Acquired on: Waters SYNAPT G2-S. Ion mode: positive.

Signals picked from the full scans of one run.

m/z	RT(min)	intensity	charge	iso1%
198.076	8.13	7.1e2	-	-
311.123	8.13	6.3e2	-	-
242.102	8.13	5.0e2	-	-
352.161	8.13	4.9e2	-	-
156.065	8.15	1.4e3	-	-
330.118	8.15	6.8e2	-	-
212.091	8.15	5.8e2	-	-
215.138	8.15	5.1e2	-	-
184.060	8.15	4.5e2	-	-
813.374	8.15	4.0e2	-	-
337.174	8.15	3.7e2	-	-
232.140	8.15	3.6e2	-	-
313.113	8.16	9.7e2	-	-
320.169	8.16	7.9e2	-	-
489.167	8.16	7.3e2	-	-
259.092	8.16	5.5e2	-	-
304.147	8.16	5.1e2	-	-
459.196	8.16	4.6e2	-	-
429.185	8.16	4.3e2	-	-
372.130	8.16	4.1e2	-	-
189.086	8.18	1.0e3	-	-
138.055	8.18	8.5e2	-	-
349.170	8.18	8.3e2	-	-
206.045	8.18	6.9e2	-	-
205.053	8.18	6.5e2	-	-
337.159	8.18	5.9e2	-	-
336.007	8.18	5.6e2	-	-
246.079	8.18	5.3e2	-	-
217.154	8.18	5.1e2	-	-
370.135	8.20	1.2e3	-	-
292.103	8.20	9.6e2	-	-
320.034	8.20	5.1e2	-	-
112.075	8.20	4.8e2	-	-
379.111	8.20	4.5e2	-	-
266.123	8.20	3.8e2	-	-
391.026	8.22	1.4e3	-	-
375.053	8.22	1.4e3	-	-
329.046	8.22	1.0e3	-	-
219.097	8.22	5.9e2	-	-
381.146	8.22	5.8e2	-	-
514.534	8.22	4.8e2	-	-
348.070	8.22	3.8e2	-	-
141.018	8.23	1.0e3	-	-
243.097	8.23	9.3e2	-	-
336.164	8.23	8.5e2	-	-
232.118	8.23	7.8e2	-	-
291.128	8.23	7.3e2	-	-
294.118	8.23	7.3e2	-	-
228.097	8.23	6.9e2	-	-
483.243	8.23	5.4e2	-	-
210.076	8.23	5.3e2	-	-
546.214	8.23	4.8e2	-	-
315.129	8.25	1.5e3	-	-
329.144	8.25	1.4e3	-	-
298.101	8.25	4.9e2	-	-
324.128	8.25	4.3e2	-	-
320.133	8.25	4.0e2	-	-
675.242	8.25	3.9e2	-	-
205.082	8.27	1.9e3	-	-
159.076	8.27	1.3e3	-	-
338.144	8.27	1.2e3	1	20
227.064	8.27	5.8e2	-	-
368.179	8.28	5.9e2	-	-
284.086	8.28	3.9e2	-	-
212.055	8.30	1.7e3	-	-
453.233	8.30	1.7e3	1	23
262.103	8.30	6.0e2	-	-
300.056	8.30	5.7e2	-	-
268.131	8.30	4.8e2	-	-
465.149	8.30	3.7e2	-	-
472.191	8.30	3.7e2	-	-
215.139	8.32	8.1e2	-	-
246.097	8.32	7.2e2	-	-
527.195	8.32	6.2e2	-	-
396.212	8.32	5.1e2	-	-
173.056	8.32	4.6e2	-	-
184.108	8.32	4.0e2	-	-
145.061	8.34	1.7e3	-	-
280.100	8.34	8.2e2	-	-
310.138	8.34	7.1e2	-	-
365.103	8.34	6.5e2	-	-
543.240	8.34	5.9e2	-	-
213.048	8.34	5.2e2	-	-
545.135	8.34	4.2e2	-	-
349.159	8.34	3.6e2	-	-
274.102	8.36	1.9e3	1	23
342.117	8.36	1.6e3	-	-
231.097	8.36	1.4e3	-	-
290.097	8.36	9.7e2	-	-
275.134	8.36	6.8e2	-	-
211.070	8.36	6.6e2	-	-
288.118	8.36	6.3e2	-	-
544.129	8.36	5.6e2	-	-
273.143	8.36	4.3e2	-	-
384.069	8.36	4.2e2	-	-
323.009	8.36	4.1e2	-	-
411.102	8.36	3.8e2	-	-
379.180	8.38	9.3e2	-	-
206.045	8.38	6.3e2	-	-
288.115	8.38	5.8e2	-	-
